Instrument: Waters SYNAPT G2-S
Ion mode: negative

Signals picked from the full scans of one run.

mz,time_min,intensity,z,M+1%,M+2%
157.014,2.88,1.0e3,-,-,-
465.134,3.08,5.1e2,-,-,-
134.061,3.14,8.0e2,-,-,-
425.140,3.14,7.7e2,-,-,-
329.121,3.14,6.8e2,-,-,-
315.180,3.14,6.7e2,-,-,-
254.994,3.14,4.1e2,-,-,-
287.023,3.14,3.5e2,-,-,-
299.021,3.22,1.2e3,-,-,-
299.161,3.22,8.0e2,-,-,-
497.198,3.22,6.7e2,-,-,-
246.038,3.22,6.1e2,-,-,-
457.074,3.22,6.0e2,-,-,-
263.089,3.22,4.7e2,-,-,-
201.112,3.28,1.1e3,-,-,-
389.141,3.28,9.0e2,-,-,-
271.027,3.28,6.2e2,-,-,-
162.023,3.36,8.1e2,-,-,-
185.118,3.36,7.5e2,-,-,-
325.036,3.36,6.7e2,-,-,-
225.113,3.36,6.5e2,-,-,-
477.138,3.36,5.9e2,-,-,-
229.108,3.36,5.6e2,-,-,-
179.055,3.36,5.3e2,-,-,-
223.096,3.36,5.1e2,-,-,-
215.128,3.36,4.2e2,-,-,-
199.133,3.42,1.2e3,-,-,-
149.061,3.42,7.6e2,-,-,-
451.120,3.42,7.3e2,-,-,-
313.165,3.42,5.3e2,-,-,-
251.090,3.42,5.0e2,-,-,-
513.163,3.42,2.9e2,-,-,-
203.003,3.42,2.4e2,-,-,-
265.072,3.42,2.4e2,-,-,-
471.182,3.47,1.1e3,-,-,-
477.178,3.47,9.4e2,-,-,-
275.053,3.47,5.2e2,-,-,-
407.188,3.47,3.7e2,-,-,-
379.102,3.55,9.5e2,-,-,-
493.168,3.55,8.8e2,-,-,-
521.164,3.55,7.9e2,-,-,-
254.925,3.55,3.4e2,-,-,-
175.959,3.55,2.7e2,-,-,-
131.035,3.55,2.5e2,-,-,-
217.048,3.61,9.3e2,-,-,-
267.122,3.61,8.6e2,-,-,-
457.165,3.61,5.7e2,-,-,-
441.139,3.61,3.9e2,-,-,-
483.147,3.61,3.2e2,-,-,-
151.077,3.61,2.9e2,-,-,-
281.103,3.69,7.0e2,-,-,-
423.128,3.69,6.0e2,-,-,-
235.097,3.69,2.7e2,-,-,-
389.177,3.69,2.2e2,-,-,-
411.126,3.75,1.0e3,-,-,-
335.134,3.75,9.0e2,-,-,-
171.103,3.75,9.0e2,-,-,-
321.155,3.83,1.1e3,-,-,-
239.128,3.83,7.4e2,-,-,-
549.154,3.83,7.1e2,-,-,-
186.930,3.83,4.7e2,-,-,-
378.919,3.83,4.5e2,-,-,-
271.874,3.83,2.8e2,-,-,-
409.055,3.83,1.9e2,-,-,-
211.908,3.83,1.8e2,-,-,-
399.129,3.89,1.1e3,-,-,-
475.117,3.89,9.8e2,-,-,-
465.140,3.89,4.3e2,-,-,-
540.060,3.89,3.1e2,-,-,-
117.936,3.89,2.6e2,-,-,-
201.023,3.94,5.9e2,-,-,-
181.992,3.94,3.8e2,-,-,-
333.133,3.94,2.7e2,-,-,-
315.181,3.94,2.2e2,-,-,-
387.075,4.02,1.1e3,-,-,-
146.961,4.02,7.3e2,-,-,-
465.136,4.02,4.6e2,-,-,-
493.210,4.02,2.7e2,-,-,-
352.852,4.02,1.9e2,-,-,-
514.891,4.02,1.7e2,-,-,-
287.149,4.08,7.0e2,-,-,-
285.170,4.08,6.3e2,-,-,-
407.848,4.08,2.9e2,-,-,-
299.020,4.08,2.8e2,-,-,-
540.250,4.08,2.8e2,-,-,-
146.939,4.08,2.6e2,-,-,-
371.901,4.08,2.4e2,-,-,-
157.014,4.08,2.0e2,-,-,-
242.996,4.16,1.1e3,-,-,-
403.111,4.16,8.8e2,-,-,-
405.176,4.16,8.0e2,-,-,-
481.174,4.16,7.7e2,-,-,-
271.027,4.16,7.6e2,-,-,-
167.919,4.16,3.5e2,-,-,-
163.039,4.16,3.4e2,-,-,-
375.879,4.16,2.0e2,-,-,-
481.242,4.22,1.2e3,-,-,-
310.931,4.22,4.9e2,-,-,-
169.088,4.30,1.0e3,-,-,-
433.112,4.30,8.9e2,-,-,-
318.138,4.30,6.1e2,-,-,-
539.247,4.30,5.9e2,-,-,-
289.109,4.30,5.8e2,-,-,-
495.186,4.30,5.3e2,-,-,-
452.921,4.30,3.6e2,-,-,-
213.113,4.30,2.9e2,-,-,-
429.180,4.30,2.8e2,-,-,-
469.137,4.36,1.1e3,-,-,-
313.166,4.36,6.6e2,-,-,-
479.186,4.36,6.1e2,-,-,-
265.144,4.36,3.2e2,-,-,-
254.927,4.36,3.2e2,-,-,-
161.925,4.36,2.1e2,-,-,-
373.150,4.41,1.2e3,-,-,-
329.106,4.41,6.0e2,-,-,-
491.155,4.49,1.1e3,-,-,-
349.186,4.49,2.4e2,-,-,-
833.251,4.55,1.1e3,-,-,-
128.036,4.55,4.0e2,-,-,-
320.154,4.55,2.6e2,-,-,-
361.185,4.63,9.0e2,-,-,-
277.165,4.63,6.1e2,-,-,-
334.132,4.63,6.0e2,-,-,-
269.175,4.63,4.2e2,-,-,-
111.009,4.63,2.0e2,-,-,-
150.056,4.69,1.1e3,-,-,-
149.908,4.69,3.6e2,-,-,-
339.868,4.69,2.5e2,-,-,-
389.180,4.77,3.4e2,-,-,-
163.941,4.77,2.7e2,-,-,-
454.142,4.77,1.7e2,-,-,-
475.112,4.83,1.2e3,-,-,-
405.111,4.83,9.9e2,-,-,-
434.210,4.88,5.7e2,-,-,-
304.913,4.88,4.2e2,-,-,-
501.192,4.88,3.5e2,-,-,-
469.208,4.96,8.0e2,-,-,-
209.080,4.96,6.0e2,-,-,-
451.159,4.96,4.9e2,-,-,-
421.111,4.96,3.8e2,-,-,-
101.941,5.02,1.1e3,-,-,-
316.947,5.02,1.1e3,-,-,-
151.923,5.02,7.4e2,-,-,-
243.879,5.02,6.3e2,-,-,-
240.904,5.02,3.9e2,-,-,-
254.926,5.02,3.2e2,-,-,-
175.960,5.02,2.9e2,-,-,-
297.900,5.02,2.8e2,-,-,-
520.911,5.02,2.4e2,-,-,-
114.990,5.02,2.2e2,-,-,-
465.845,5.02,2.2e2,-,-,-
306.136,5.02,2.0e2,-,-,-
159.893,5.02,1.6e2,-,-,-
164.927,5.10,2.8e2,-,-,-
453.178,5.10,2.7e2,-,-,-
291.883,5.10,2.6e2,-,-,-
514.893,5.10,2.0e2,-,-,-
323.854,5.10,1.8e2,-,-,-
401.078,5.16,7.1e2,-,-,-
225.112,5.16,5.0e2,-,-,-
415.195,5.16,2.2e2,-,-,-
178.978,5.16,1.6e2,-,-,-
413.217,5.24,1.1e3,-,-,-
415.158,5.24,7.0e2,-,-,-
403.158,5.24,5.2e2,-,-,-
475.199,5.24,5.2e2,-,-,-
254.918,5.24,3.2e2,-,-,-
238.932,5.24,2.3e2,-,-,-
352.853,5.24,2.1e2,-,-,-
178.950,5.24,1.8e2,-,-,-
154.947,5.24,1.5e2,-,-,-
576.017,5.29,7.9e2,-,-,-
378.918,5.29,5.9e2,-,-,-
397.859,5.29,5.7e2,-,-,-
384.934,5.29,5.7e2,-,-,-
310.930,5.29,4.9e2,-,-,-
387.238,5.29,4.4e2,-,-,-
339.865,5.29,4.2e2,-,-,-
207.932,5.29,3.7e2,-,-,-
407.848,5.29,3.1e2,-,-,-
150.916,5.29,3.0e2,-,-,-
446.902,5.29,2.5e2,-,-,-
242.943,5.35,9.8e2,-,-,-
289.885,5.35,8.1e2,-,-,-
207.931,5.35,4.6e2,-,-,-
371.901,5.35,3.3e2,-,-,-
211.908,5.35,3.0e2,-,-,-
375.876,5.35,2.6e2,-,-,-
102.957,5.35,2.0e2,-,-,-
210.950,5.35,1.8e2,-,-,-
285.042,5.43,9.5e2,-,-,-
293.150,5.43,9.0e2,-,-,-
180.973,5.43,8.8e2,-,-,-
341.158,5.43,4.8e2,-,-,-
317.880,5.43,3.9e2,-,-,-
143.935,5.43,2.3e2,-,-,-
114.934,5.43,1.7e2,-,-,-
134.061,5.49,2.4e2,-,-,-
289.067,5.57,1.1e3,-,-,-
283.049,5.57,3.8e2,-,-,-
